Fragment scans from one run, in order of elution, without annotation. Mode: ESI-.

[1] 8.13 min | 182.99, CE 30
68.9951 <347>
83.0246 <113>
94.9167 <75>
112.9858 <999>
113.9893 <22>
138.9068 <23>

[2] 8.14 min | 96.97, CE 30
78.9585 <999>
96.9694 <198>

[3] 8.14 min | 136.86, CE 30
63.0051 <49>
92.8586 <21>
92.9193 <116>
93.0342 <553>
136.8628 <999>

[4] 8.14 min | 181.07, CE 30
59.0130 <24>
68.9951 <44>
71.0130 <26>
83.0246 <23>
86.9859 <70>
89.0237 <23>
92.9198 <49>
92.9933 <97>
101.0241 <23>
112.9858 <999>
113.9891 <29>
136.9098 <31>
136.9835 <522>
181.0718 <70>

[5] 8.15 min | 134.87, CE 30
50.0026 <999>

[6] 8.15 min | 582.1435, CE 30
68.9951 <85>
112.9857 <999>

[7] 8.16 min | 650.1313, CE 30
112.9858 <999>

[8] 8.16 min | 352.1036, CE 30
146.0613 <999>
147.0645 <48>
190.0511 <193>

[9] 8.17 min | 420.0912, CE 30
83.0244 <69>
119.9834 <27>
146.0612 <999>
147.0644 <32>
148.9568 <181>
190.0508 <501>
212.0331 <799>
216.9454 <157>
300.8193 <42>
352.1031 <52>

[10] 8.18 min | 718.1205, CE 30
92.1113 <21>
112.9857 <999>
180.9740 <28>
206.0454 <21>

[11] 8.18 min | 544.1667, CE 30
59.0130 <215>
71.0133 <191>
73.0288 <25>
85.0290 <45>
87.0084 <57>
89.0240 <409>
97.0293 <24>
101.0240 <353>
113.0245 <243>
119.0347 <130>
125.0244 <187>
130.0665 <351>
131.0352 <42>
143.0351 <337>
149.0456 <27>
161.0454 <491>
174.0562 <677>
175.0598 <41>
179.0558 <473>
198.0556 <20>
203.0560 <84>
216.0664 <60>
245.0668 <35>
323.0981 <88>
341.1088 <999>
342.1121 <68>

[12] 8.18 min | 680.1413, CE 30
112.9854 <999>
161.0452 <20>
174.0558 <22>
341.1104 <47>

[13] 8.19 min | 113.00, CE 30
68.9951 <999>
84.9903 <47>
112.9996 <28>

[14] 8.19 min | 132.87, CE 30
71.0130 <27>
96.9694 <8>
115.0037 <53>
132.8680 <999>

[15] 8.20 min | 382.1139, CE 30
130.0661 <194>
156.0457 <25>
174.0563 <999>
175.0596 <61>

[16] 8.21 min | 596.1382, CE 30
52.9616 <23>
78.9584 <182>
96.9601 <211>
96.9694 <999>
112.9854 <50>
263.7713 <22>

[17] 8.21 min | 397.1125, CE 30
131.0207 <48>
146.0612 <158>
164.0487 <268>
172.0401 <56>
174.9559 <64>
190.0524 <56>
223.0605 <999>
224.0645 <42>
264.9796 <44>
323.6752 <46>

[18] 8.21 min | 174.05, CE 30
118.9664 <100>
130.0665 <22>
146.9613 <999>

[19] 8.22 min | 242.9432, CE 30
118.9663 <22>
146.9613 <822>
174.9561 <999>
175.9595 <21>

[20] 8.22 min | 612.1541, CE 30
68.9951 <45>
112.9858 <999>
161.0457 <29>
174.0561 <32>
341.1101 <66>

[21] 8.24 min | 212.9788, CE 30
51.6164 <443>
87.3143 <430>
87.4990 <410>
97.4096 <483>
122.6433 <497>
138.2252 <445>
168.9904 <999>
178.6688 <408>

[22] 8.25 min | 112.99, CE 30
68.9951 <999>
84.9902 <62>

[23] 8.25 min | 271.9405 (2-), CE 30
53.8486 <82>
54.3887 <92>
78.9585 <999>
100.9324 <90>
111.0196 <819>
158.9512 <95>
256.8742 <176>
352.8957 <189>
362.7765 <99>

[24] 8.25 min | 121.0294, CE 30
76.7497 <72>
77.0532 <70>
80.3601 <66>
84.5495 <78>
94.0293 <123>
121.0296 <999>

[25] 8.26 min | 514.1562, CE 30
59.0130 <79>
71.0131 <96>
87.0086 <21>
89.0240 <249>
101.0240 <63>
113.0245 <75>
125.0244 <153>
130.0661 <432>
131.0350 <116>
131.0699 <20>
143.0351 <210>
149.0455 <303>
156.0455 <38>
161.0455 <306>
174.0562 <999>
174.9561 <29>
175.0593 <64>
179.0557 <85>
203.0560 <60>
216.0670 <22>
245.0667 <22>
251.0774 <62>
293.0876 <63>
311.0984 <619>
312.1023 <48>

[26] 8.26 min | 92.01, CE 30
54.8283 <174>
60.5510 <193>
63.6960 <217>
65.0137 <999>

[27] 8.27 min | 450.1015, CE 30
68.9951 <230>
112.9854 <999>
113.9891 <21>
220.0605 <34>

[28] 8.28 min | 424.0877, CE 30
87.0085 <666>
175.0409 <168>
194.0457 <999>
205.0497 <172>
223.0601 <98>

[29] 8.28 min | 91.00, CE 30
51.9971 <999>
56.7207 <917>
57.8802 <939>
58.8681 <919>
63.4103 <920>
67.2094 <981>
80.4907 <994>

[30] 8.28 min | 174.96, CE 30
118.9663 <105>
146.9613 <999>
147.9648 <24>
174.9561 <98>

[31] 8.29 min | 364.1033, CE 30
116.0506 <361>
135.0301 <473>
158.9780 <127>
159.9800 <122>
183.1032 <95>
202.0870 <999>
307.1388 <134>

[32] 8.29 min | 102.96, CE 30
59.0130 <999>
74.9614 <392>
75.0078 <254>

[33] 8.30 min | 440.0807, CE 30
59.0130 <58>
71.0133 <43>
72.9924 <50>
84.9903 <26>
89.0240 <27>
113.0245 <56>
122.0249 <20>
127.0014 <214>
133.0171 <24>
137.0483 <21>
138.0560 <43>
139.0014 <59>
148.0403 <112>
149.0118 <823>
150.0152 <33>
164.0350 <999>
165.0387 <44>
192.0300 <88>
232.0229 <32>

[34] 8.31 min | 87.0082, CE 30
59.0128 <54>
72.9924 <34>
80.0026 <38>
87.0083 <999>

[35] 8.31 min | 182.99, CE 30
68.9951 <282>
83.0247 <33>
112.9857 <999>
113.9893 <30>

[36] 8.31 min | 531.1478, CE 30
61.9878 <999>
78.9586 <35>
146.0607 <52>
172.0402 <33>
190.9279 <39>
266.0249 <29>
289.0678 <30>
408.9735 <29>
512.1118 <34>
518.8789 <30>

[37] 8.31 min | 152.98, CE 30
64.9983 <133>
108.9886 <999>
109.0296 <67>
152.9781 <215>

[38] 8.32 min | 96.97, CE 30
78.9585 <999>
96.9694 <195>

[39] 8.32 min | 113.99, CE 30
68.9951 <999>
69.9985 <25>
84.9903 <40>

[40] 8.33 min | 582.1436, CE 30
68.9951 <101>
112.9857 <999>
174.0561 <27>
311.0979 <22>

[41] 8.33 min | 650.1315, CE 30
112.9858 <999>
174.0559 <22>
311.1003 <24>

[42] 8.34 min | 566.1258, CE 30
78.9584 <148>
96.9600 <214>
96.9694 <999>

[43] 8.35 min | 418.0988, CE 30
59.0130 <53>
71.0134 <31>
72.9924 <44>
89.0240 <45>
101.0240 <22>
113.0246 <22>
138.0561 <31>
148.0404 <38>
149.0118 <966>
150.0152 <44>
164.0350 <999>
165.0387 <58>
192.0302 <109>

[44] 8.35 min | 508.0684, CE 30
72.9926 <35>
112.9858 <216>
113.0245 <40>
121.9859 <43>
127.0013 <91>
136.0404 <38>
139.0014 <40>
140.9805 <59>
148.0400 <64>
149.0117 <414>
164.0354 <999>
165.0387 <37>
174.9562 <33>
188.0335 <103>
192.0301 <53>
232.0232 <73>
300.0092 <96>
394.0762 <42>

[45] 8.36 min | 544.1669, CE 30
59.0130 <186>
71.0132 <187>
75.0082 <31>
87.0081 <76>
89.0240 <417>
92.1102 <45>
101.0241 <318>
113.0241 <242>
119.0347 <124>
125.0245 <117>
130.0665 <284>
143.0350 <289>
161.0453 <410>
174.0562 <687>
179.0557 <448>
203.0572 <46>
216.0666 <84>
300.8171 <35>
323.1003 <75>
341.1085 <999>
342.1122 <69>
526.8745 <24>

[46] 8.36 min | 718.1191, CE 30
112.9858 <999>
164.0359 <22>
188.0359 <22>
206.0453 <119>
627.4630 <21>

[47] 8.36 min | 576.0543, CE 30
85.1166 <30>
92.1029 <58>
104.9538 <53>
112.9856 <270>
116.9411 <37>
130.8859 <33>
149.0115 <331>
164.0353 <999>
174.9572 <47>
188.0324 <60>
232.0226 <62>
248.2123 <35>
265.7030 <36>
299.1147 <39>
300.0103 <267>
345.1785 <36>
394.0759 <82>
400.2427 <37>

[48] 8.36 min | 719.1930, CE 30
101.0139 <28>
112.9857 <940>
148.9264 <29>
162.0564 <108>
166.0246 <29>
188.0357 <143>
206.0454 <999>
242.9433 <34>
248.0568 <254>
290.0659 <32>
308.0781 <33>
350.0897 <71>
355.2258 <34>
410.1087 <109>
658.2938 <32>
704.8563 <33>

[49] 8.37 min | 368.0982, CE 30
101.9143 <59>
162.0563 <236>
164.9270 <646>
174.9563 <103>
186.9393 <82>
187.9428 <84>
193.0509 <474>
206.0451 <999>
251.9244 <58>
319.7039 <54>

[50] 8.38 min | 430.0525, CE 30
82.9125 <162>
84.8952 <162>
116.9727 <722>
149.0128 <447>
158.9786 <368>
164.0351 <999>
179.0340 <200>
224.2811 <193>
230.2758 <192>
323.2464 <189>
355.9151 <175>
425.7247 <187>

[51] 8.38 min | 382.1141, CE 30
78.9584 <22>
130.0662 <198>
174.0563 <999>
175.0592 <48>

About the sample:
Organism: Zea mays
Mass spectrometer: Thermo Q Exactive Orbitrap
Method: negative mode
Material: Maize kernel
Treatment: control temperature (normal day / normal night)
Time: 16 days after pollination
Sample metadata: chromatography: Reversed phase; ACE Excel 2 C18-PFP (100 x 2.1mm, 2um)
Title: 2014 Biotron Experiment Metabolites
